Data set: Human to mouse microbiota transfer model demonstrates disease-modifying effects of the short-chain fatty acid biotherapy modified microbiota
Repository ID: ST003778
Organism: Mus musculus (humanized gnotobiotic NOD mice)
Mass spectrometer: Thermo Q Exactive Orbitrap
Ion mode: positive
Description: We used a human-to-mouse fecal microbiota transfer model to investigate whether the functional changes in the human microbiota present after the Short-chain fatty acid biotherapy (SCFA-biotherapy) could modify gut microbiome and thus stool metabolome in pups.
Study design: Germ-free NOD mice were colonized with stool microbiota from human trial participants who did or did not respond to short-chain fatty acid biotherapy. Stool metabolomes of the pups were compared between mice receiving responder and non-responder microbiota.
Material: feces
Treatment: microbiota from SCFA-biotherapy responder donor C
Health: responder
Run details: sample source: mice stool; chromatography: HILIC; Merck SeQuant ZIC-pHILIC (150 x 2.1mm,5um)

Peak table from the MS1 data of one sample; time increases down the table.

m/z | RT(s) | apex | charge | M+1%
261.108 | 777 | 1.2e6 | - | -
365.202 | 777 | 1.1e6 | - | -
147.115 | 778 | 3.1e6 | - | -
319.162 | 778 | 3.0e6 | - | -
367.028 | 778 | 1.8e6 | - | -
262.069 | 778 | 1.6e6 | - | -
155.011 | 778 | 1.6e6 | - | -
287.094 | 778 | 1.4e6 | - | -
346.112 | 778 | 1.3e6 | - | -
270.120 | 778 | 1.0e6 | - | -
205.091 | 778 | 1.0e6 | - | -
160.185 | 779 | 2.7e6 | - | -
248.027 | 779 | 2.5e6 | - | -
204.064 | 779 | 2.0e6 | - | -
373.209 | 779 | 1.7e6 | - | -
274.128 | 779 | 1.2e6 | - | -
702.497 | 779 | 1.0e6 | - | -
204.097 | 779 | 1.0e6 | - | -
214.119 | 780 | 2.4e6 | - | -
87.044 | 780 | 2.1e6 | - | -
88.076 | 780 | 1.2e6 | - | -
128.959 | 780 | 1.0e6 | - | -
161.092 | 781 | 3.8e6 | - | -
345.046 | 781 | 3.1e6 | - | -
226.046 | 781 | 2.8e6 | - | -
123.044 | 781 | 2.2e6 | - | -
308.161 | 781 | 1.3e6 | - | -
352.161 | 781 | 1.1e6 | - | -
344.134 | 781 | 1.1e6 | - | -
300.120 | 781 | 1.1e6 | - | -
330.150 | 781 | 1.0e6 | - | -
364.199 | 782 | 5.7e6 | - | -
284.125 | 782 | 5.6e6 | - | -
188.103 | 782 | 4.1e6 | - | -
192.109 | 782 | 3.4e6 | - | -
260.113 | 782 | 2.9e6 | - | -
332.194 | 782 | 1.9e6 | - | -
325.139 | 782 | 1.5e6 | - | -
341.170 | 782 | 1.0e6 | - | -
208.119 | 783 | 2.6e6 | - | -
270.109 | 783 | 1.3e6 | - | -
341.134 | 783 | 1.1e6 | - | -
202.108 | 784 | 5.0e6 | - | -
323.065 | 784 | 3.8e6 | - | -
146.071 | 784 | 1.9e6 | - | -
203.103 | 784 | 1.9e6 | - | -
183.077 | 784 | 1.1e6 | - | -
308.135 | 785 | 4.8e6 | - | -
330.116 | 785 | 3.8e6 | - | -
198.077 | 785 | 3.7e6 | - | -
280.140 | 785 | 2.3e6 | - | -
302.087 | 785 | 1.9e6 | - | -
218.139 | 785 | 1.8e6 | - | -
305.171 | 785 | 1.6e6 | - | -
175.058 | 785 | 1.5e6 | - | -
289.152 | 785 | 1.2e6 | - | -
335.135 | 785 | 3.0e6 | - | -
225.037 | 785 | 2.3e6 | - | -
400.210 | 785 | 1.7e6 | - | -
231.145 | 785 | 1.6e6 | - | -
119.049 | 785 | 1.0e6 | - | -
274.176 | 785 | 1.0e6 | - | -
319.100 | 786 | 5.3e6 | - | -
348.145 | 786 | 1.4e6 | - | -
358.074 | 786 | 1.2e6 | - | -
288.108 | 787 | 5.7e6 | - | -
277.090 | 787 | 4.1e6 | - | -
349.112 | 787 | 2.1e6 | - | -
343.163 | 787 | 1.3e6 | - | -
147.044 | 787 | 1.3e6 | - | -
220.082 | 788 | 4.4e6 | - | -
281.150 | 788 | 4.2e6 | - | -
336.092 | 788 | 2.9e6 | - | -
144.102 | 788 | 2.2e6 | - | -
298.102 | 788 | 2.0e6 | - | -
282.119 | 788 | 1.7e6 | - | -
418.198 | 788 | 1.1e6 | - | -
260.149 | 789 | 2.3e6 | - | -
188.036 | 789 | 1.9e6 | - | -
231.117 | 789 | 1.3e6 | - | -
247.129 | 790 | 3.6e6 | - | -
314.085 | 790 | 3.2e6 | 1 | 16
172.067 | 790 | 1.7e6 | - | -
142.087 | 790 | 1.6e6 | - | -
197.091 | 791 | 1.8e6 | - | -
188.092 | 791 | 1.8e6 | - | -
244.118 | 791 | 1.6e6 | - | -
280.213 | 791 | 1.3e6 | - | -
313.116 | 791 | 1.1e6 | - | -
345.178 | 792 | 1.6e6 | - | -
290.123 | 793 | 2.3e6 | - | -
415.171 | 793 | 1.5e6 | - | -
410.192 | 793 | 1.4e6 | - | -
285.108 | 793 | 1.2e6 | - | -
394.172 | 793 | 1.2e6 | - | -
329.084 | 793 | 1.1e6 | - | -
259.140 | 793 | 1.1e6 | - | -
201.088 | 794 | 3.8e6 | - | -
239.151 | 794 | 2.6e6 | - | -
395.062 | 794 | 1.1e6 | - | -
173.043 | 794 | 1.1e6 | - | -
274.188 | 795 | 2.4e6 | - | -
423.261 | 795 | 1.4e6 | - | -
435.055 | 795 | 1.3e6 | - | -
190.119 | 796 | 4.7e6 | - | -
390.107 | 796 | 2.1e6 | - | -
408.118 | 796 | 2.0e6 | - | -
290.150 | 796 | 1.6e6 | - | -
362.144 | 796 | 1.6e6 | - | -
413.073 | 796 | 1.4e6 | - | -
180.078 | 796 | 1.3e6 | - | -
206.140 | 796 | 1.1e6 | - | -
287.124 | 797 | 4.4e6 | - | -
301.103 | 797 | 2.3e6 | - | -
231.098 | 798 | 3.4e6 | - | -
245.064 | 799 | 2.6e6 | - | -
286.177 | 799 | 2.1e6 | - | -
374.239 | 799 | 1.0e6 | - | -
256.093 | 801 | 2.4e6 | - | -
292.104 | 801 | 2.1e6 | - | -
203.140 | 801 | 2.1e6 | - | -
310.114 | 802 | 5.6e6 | - | -
222.134 | 802 | 2.8e6 | - | -
301.176 | 802 | 1.3e6 | - | -
377.168 | 802 | 1.1e6 | - | -
332.096 | 803 | 3.9e6 | 1 | 12
267.135 | 803 | 2.8e6 | - | -
253.155 | 803 | 2.1e6 | - | -
329.149 | 803 | 2.0e6 | - | -
246.134 | 803 | 1.9e6 | - | -
246.182 | 803 | 1.1e6 | - | -
248.113 | 804 | 5.0e6 | - | -
294.145 | 804 | 2.2e6 | - | -
314.147 | 804 | 1.7e6 | - | -
187.072 | 804 | 1.3e6 | - | -
194.103 | 805 | 3.8e6 | - | -
401.205 | 805 | 2.0e6 | - | -
281.112 | 805 | 1.9e6 | - | -
211.606 | 805 | 1.7e6 | - | -
351.128 | 806 | 1.6e6 | - | -
314.172 | 806 | 1.4e6 | - | -
355.186 | 806 | 1.2e6 | - | -
296.086 | 806 | 1.1e6 | - | -
319.151 | 806 | 5.2e6 | - | -
255.146 | 806 | 4.0e6 | - | -
262.069 | 806 | 2.3e6 | - | -
292.153 | 806 | 2.2e6 | - | -
366.064 | 806 | 1.4e6 | - | -
347.157 | 806 | 1.1e6 | - | -
245.114 | 807 | 2.2e6 | - | -
274.141 | 807 | 1.2e6 | - | -
399.261 | 808 | 2.5e6 | - | -
441.236 | 808 | 2.1e6 | - | -
360.166 | 809 | 1.8e6 | - | -
436.241 | 809 | 1.5e6 | - | -
143.082 | 809 | 1.1e6 | - | -
402.151 | 810 | 2.0e6 | - | -
180.087 | 811 | 2.6e6 | - | -
158.093 | 811 | 1.5e6 | - | -
280.092 | 811 | 1.2e6 | - | -
228.098 | 812 | 5.3e6 | - | -
222.098 | 812 | 4.1e6 | - | -
272.161 | 812 | 2.2e6 | - | -
211.058 | 812 | 1.8e6 | - | -
399.138 | 812 | 1.2e6 | - | -
354.203 | 812 | 1.1e6 | - | -
332.133 | 813 | 1.8e6 | - | -
308.120 | 813 | 1.5e6 | - | -
377.155 | 813 | 1.4e6 | - | -
442.144 | 813 | 1.2e6 | - | -
296.161 | 814 | 4.2e6 | - | -
243.146 | 814 | 1.6e6 | - | -
260.161 | 814 | 1.6e6 | - | -
407.167 | 815 | 3.5e6 | - | -
325.176 | 815 | 2.7e6 | - | -
326.132 | 815 | 2.2e6 | - | -
357.166 | 815 | 1.5e6 | - | -
329.132 | 815 | 1.0e6 | - | -
364.199 | 816 | 4.6e6 | - | -
275.161 | 816 | 2.4e6 | - | -
353.147 | 816 | 1.4e6 | - | -
401.168 | 816 | 1.4e6 | - | -
325.101 | 816 | 2.3e6 | - | -
363.189 | 816 | 2.1e6 | - | -
118.087 | 816 | 2.1e6 | - | -
361.173 | 816 | 1.8e6 | - | -
397.245 | 816 | 1.4e6 | - | -
358.163 | 816 | 1.1e6 | - | -
396.187 | 816 | 1.0e6 | - | -
162.600 | 817 | 1.6e6 | - | -
346.198 | 818 | 1.4e6 | - | -
389.203 | 818 | 1.4e6 | - | -
343.169 | 819 | 2.8e6 | - | -
252.097 | 819 | 1.3e6 | - | -
95.060 | 819 | 1.3e6 | - | -
252.145 | 819 | 1.0e6 | - | -
360.071 | 820 | 1.8e6 | - | -
150.076 | 821 | 3.3e6 | - | -
212.041 | 821 | 2.6e6 | - | -
248.125 | 822 | 2.9e6 | - | -
